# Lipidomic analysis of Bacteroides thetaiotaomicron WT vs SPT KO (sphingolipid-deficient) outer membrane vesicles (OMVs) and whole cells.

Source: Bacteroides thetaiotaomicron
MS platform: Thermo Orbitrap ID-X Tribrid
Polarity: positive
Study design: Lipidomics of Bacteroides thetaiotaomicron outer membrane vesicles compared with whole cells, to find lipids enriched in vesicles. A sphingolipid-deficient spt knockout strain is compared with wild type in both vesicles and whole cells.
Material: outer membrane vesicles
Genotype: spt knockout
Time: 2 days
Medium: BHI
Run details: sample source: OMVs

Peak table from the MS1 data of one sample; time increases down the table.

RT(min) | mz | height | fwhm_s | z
8.92 | 738.588 | 1.3e5 | 3 | 1
8.93 | 609.604 | 1.9e5 | 3 | 1
8.93 | 991.842 | 4.9e4 | 3 | 1
8.94 | 728.521 | 8.8e4 | 3 | 1
8.95 | 700.235 | 9.7e4 | 3 | 1
8.96 | 462.850 | 6.1e4 | 24 | -
8.97 | 798.646 | 8.1e4 | 3 | 1
8.98 | 589.480 | 3.0e5 | 4 | 1
8.98 | 584.525 | 9.0e4 | 3 | -
8.99 | 768.635 | 6.9e4 | 3 | -
8.99 | 790.248 | 5.4e4 | 3 | -
9.02 | 313.274 | 3.1e5 | 3 | 1
9.02 | 555.498 | 1.2e5 | 3 | 1
9.02 | 299.258 | 2.8e5 | 3 | 1
9.02 | 593.454 | 2.8e5 | 4 | 1
9.06 | 786.601 | 7.8e4 | 4 | 1
9.08 | 454.867 | 1.6e5 | 26 | 1
9.08 | 768.635 | 1.4e5 | 3 | 1
9.08 | 824.662 | 7.3e4 | 2 | 1
9.08 | 732.554 | 5.1e4 | 3 | 1
9.09 | 554.463 | 5.2e4 | 7 | -
9.10 | 691.425 | 6.7e4 | 12 | 1
9.10 | 794.651 | 2.7e5 | 3 | 1
9.12 | 615.496 | 9.7e4 | 4 | -
9.12 | 721.558 | 6.2e4 | 4 | 1
9.12 | 538.828 | 5.2e4 | 13 | -
9.14 | 292.877 | 6.5e4 | 6 | -
9.15 | 720.554 | 2.3e5 | 5 | -
9.15 | 460.868 | 1.8e5 | 4 | -
9.15 | 304.285 | 1.3e5 | 3 | -
9.15 | 338.909 | 2.8e5 | 319 | -
9.15 | 983.876 | 1.5e5 | 1 | 1
9.15 | 551.503 | 1.2e5 | 7 | -
9.15 | 332.316 | 1.0e5 | 3 | -
9.16 | 406.896 | 2.6e5 | 4 | -
9.16 | 649.519 | 2.5e5 | 2 | 1
9.16 | 414.895 | 2.3e5 | 6 | -
9.16 | 596.609 | 2.1e5 | 3 | -
9.16 | 378.924 | 1.7e5 | 3 | -
9.16 | 482.883 | 1.7e5 | 16 | -
9.16 | 634.797 | 1.3e5 | 3 | -
9.16 | 637.305 | 1.1e5 | 6 | -
9.16 | 262.923 | 1.1e5 | 3 | -
9.16 | 306.893 | 1.1e5 | 3 | -
9.16 | 561.404 | 9.9e4 | 3 | -
9.16 | 478.839 | 9.2e4 | 9 | -
9.16 | 456.864 | 9.2e4 | 10 | -
9.17 | 298.894 | 2.1e5 | 3 | -
9.17 | 352.925 | 1.4e5 | 51 | -
9.17 | 470.840 | 1.4e5 | 6 | -
9.17 | 488.900 | 1.2e5 | 3 | -
9.17 | 666.812 | 1.1e5 | 3 | -
9.17 | 569.776 | 9.3e4 | 3 | -
9.17 | 309.327 | 2.6e5 | 2 | -
9.17 | 281.295 | 2.4e5 | 3 | -
9.17 | 638.655 | 1.8e5 | 2 | -
9.17 | 610.625 | 1.5e5 | 3 | -
9.17 | 474.884 | 1.4e5 | 14 | -
9.17 | 510.855 | 1.2e5 | 5 | -
9.17 | 366.881 | 1.1e5 | 6 | -
9.17 | 380.897 | 1.1e5 | 9 | -
9.18 | 442.868 | 1.8e5 | 19 | -
9.19 | 348.881 | 5.3e4 | 102 | -
9.21 | 966.813 | 7.8e4 | 3 | 1
9.21 | 327.289 | 5.7e4 | 3 | -
9.21 | 492.441 | 5.0e4 | 2 | -
9.21 | 589.530 | 3.2e5 | 3 | 1
9.21 | 1121.966 | 1.4e5 | 3 | 1
9.21 | 562.520 | 1.4e5 | 3 | 1
9.21 | 1078.974 | 9.1e4 | 2 | 1
9.22 | 615.430 | 6.2e4 | 2 | -
9.25 | 599.549 | 5.6e4 | 3 | -
9.25 | 1253.943 | 5.2e4 | 3 | 1
9.26 | 1228.013 | 2.5e5 | 3 | 1
9.26 | 1342.927 | 2.4e5 | 2 | 1
9.26 | 577.567 | 1.7e5 | 3 | 1
9.26 | 1210.950 | 1.4e5 | 3 | 1
9.26 | 1249.995 | 1.2e5 | 3 | 1
9.26 | 694.496 | 5.9e4 | 3 | -
9.26 | 747.407 | 5.7e4 | 3 | -
9.26 | 607.391 | 5.6e4 | 2 | -
9.26 | 701.410 | 2.9e5 | 4 | 1
9.26 | 1103.744 | 1.7e5 | 3 | 1
9.26 | 1347.883 | 1.7e5 | 2 | 1
9.30 | 924.270 | 1.9e5 | 3 | 1
9.30 | 589.357 | 6.6e4 | 12 | -
9.32 | 529.462 | 1.8e5 | 3 | 1
9.32 | 551.444 | 9.7e4 | 3 | 1
9.33 | 613.564 | 2.0e5 | 9 | 1
9.34 | 686.593 | 1.0e5 | 4 | 1
9.34 | 577.396 | 6.1e4 | 17 | -
9.34 | 1035.696 | 5.1e4 | 19 | -
9.35 | 612.433 | 1.5e5 | 19 | -
9.35 | 623.437 | 5.6e4 | 15 | 1
9.35 | 788.617 | 4.9e4 | 3 | 1
9.36 | 609.422 | 5.9e4 | 16 | 1
9.37 | 613.435 | 7.4e4 | 18 | -
9.39 | 637.636 | 1.3e5 | 4 | 1
9.41 | 595.406 | 8.8e4 | 17 | -
9.41 | 612.556 | 6.0e4 | 3 | -
9.41 | 704.617 | 5.0e4 | 2 | 1
9.42 | 617.512 | 1.7e5 | 4 | 1
9.46 | 600.556 | 8.1e4 | 3 | -
9.46 | 916.745 | 4.8e4 | 3 | 1
9.47 | 605.512 | 2.9e5 | 3 | 1
9.47 | 603.418 | 6.5e4 | 2 | 1
9.47 | 633.362 | 6.1e4 | 17 | -
9.53 | 643.527 | 1.0e5 | 5 | 1
9.53 | 859.606 | 9.6e4 | 22 | 1
9.54 | 659.399 | 1.2e5 | 14 | 1
9.54 | 774.253 | 1.0e5 | 3 | 1
9.54 | 654.443 | 8.1e4 | 15 | -
9.55 | 659.288 | 4.9e4 | 17 | -
9.55 | 864.267 | 7.3e4 | 2 | 1
9.57 | 749.449 | 5.0e4 | 6 | -
9.59 | 1256.043 | 1.4e5 | 3 | 1
9.59 | 420.912 | 9.1e4 | 5 | -
9.59 | 484.856 | 8.4e4 | 52 | -
9.59 | 578.842 | 6.8e4 | 3 | -
9.59 | 445.842 | 6.6e4 | 4 | -
9.59 | 662.768 | 5.4e4 | 5 | -
9.59 | 546.401 | 5.4e4 | 3 | -
9.59 | 594.572 | 3.2e5 | 3 | -
9.59 | 677.550 | 1.3e5 | 3 | -
9.59 | 482.405 | 1.3e5 | 3 | 1
9.59 | 638.657 | 1.2e5 | 2 | -
9.59 | 334.865 | 1.1e5 | 63 | -
9.59 | 624.640 | 1.0e5 | 2 | -
9.59 | 600.798 | 8.5e4 | 4 | -
9.59 | 292.877 | 8.3e4 | 32 | -
9.59 | 356.352 | 7.9e4 | 9 | -
9.59 | 538.828 | 7.6e4 | 3 | -
9.59 | 640.813 | 7.4e4 | 5 | -
9.59 | 436.851 | 7.4e4 | 51 | -
9.59 | 341.884 | 7.1e4 | 4 | -
9.59 | 327.337 | 6.0e4 | 2 | -
9.59 | 444.841 | 6.0e4 | 6 | -
9.59 | 448.885 | 5.3e4 | 11 | -
9.59 | 512.415 | 4.9e4 | 4 | -
9.60 | 1146.049 | 1.5e5 | 2 | 1
9.60 | 309.327 | 1.2e5 | 2 | -
9.60 | 471.841 | 9.9e4 | 5 | -
9.60 | 546.827 | 8.8e4 | 3 | -
9.60 | 230.907 | 7.8e4 | 3 | -
9.60 | 456.883 | 7.4e4 | 10 | -
9.60 | 416.868 | 7.0e4 | 11 | -
9.60 | 498.871 | 6.9e4 | 3 | -
9.60 | 520.827 | 5.9e4 | 3 | -
9.60 | 423.887 | 5.4e4 | 4 | -
9.60 | 640.552 | 6.7e4 | 2 | -
9.60 | 552.843 | 6.6e4 | 13 | -
9.61 | 681.484 | 6.3e4 | 14 | -
9.63 | 971.768 | 6.0e4 | 26 | -
9.66 | 717.387 | 1.9e5 | 3 | 1
9.66 | 1119.721 | 6.8e4 | 3 | 1
9.66 | 623.368 | 5.4e4 | 3 | -
9.68 | 619.527 | 2.7e5 | 5 | 1
9.68 | 579.535 | 1.0e5 | 3 | -
9.68 | 374.880 | 8.7e4 | 197 | -
9.70 | 473.433 | 5.3e4 | 3 | 1
9.72 | 614.572 | 6.2e4 | 5 | -
9.72 | 719.580 | 2.7e5 | 3 | 1
9.78 | 998.289 | 1.5e5 | 2 | 1
9.79 | 570.437 | 5.5e4 | 24 | -
9.80 | 629.596 | 2.2e5 | 3 | 1
9.80 | 624.236 | 6.1e4 | 3 | 1
9.81 | 732.648 | 7.3e4 | 3 | 1
9.82 | 645.543 | 5.1e4 | 4 | -
9.83 | 621.629 | 1.7e5 | 3 | 1
9.83 | 643.611 | 6.7e4 | 2 | -
9.85 | 804.264 | 5.3e4 | 3 | 1
9.85 | 549.464 | 1.2e5 | 3 | 1
9.92 | 750.451 | 6.3e4 | 14 | 1
9.96 | 631.404 | 1.7e5 | 14 | -
9.96 | 609.422 | 5.2e4 | 15 | 1
9.99 | 632.406 | 7.8e4 | 15 | -
9.99 | 679.682 | 5.8e4 | 3 | 1
9.99 | 623.438 | 5.0e4 | 13 | -
10.00 | 749.449 | 1.1e5 | 15 | -
10.01 | 673.538 | 7.9e4 | 2 | 1
10.01 | 668.583 | 7.7e4 | 3 | 1
10.01 | 716.653 | 7.0e4 | 3 | 1
10.02 | 656.583 | 7.6e4 | 3 | 1
10.03 | 661.538 | 7.5e4 | 3 | 1
10.03 | 848.272 | 1.1e5 | 3 | 1
10.03 | 939.286 | 6.2e4 | 2 | 1
10.04 | 938.286 | 6.0e4 | 3 | -
10.05 | 607.566 | 1.3e5 | 4 | 1
10.05 | 642.603 | 1.1e5 | 5 | -
10.12 | 760.679 | 5.5e4 | 3 | 1
10.14 | 647.381 | 6.5e4 | 15 | 1
10.15 | 501.464 | 9.0e4 | 5 | -
10.15 | 1067.645 | 8.6e4 | 2 | 1
10.15 | 534.326 | 1.2e5 | 2 | 2
10.19 | 1072.308 | 1.8e5 | 2 | 1
10.19 | 635.645 | 5.5e4 | 4 | -
10.19 | 589.517 | 8.3e4 | 2 | 1
10.19 | 584.561 | 5.7e4 | 3 | -
10.19 | 763.465 | 5.0e4 | 8 | 1
10.21 | 672.627 | 5.1e4 | 3 | 1
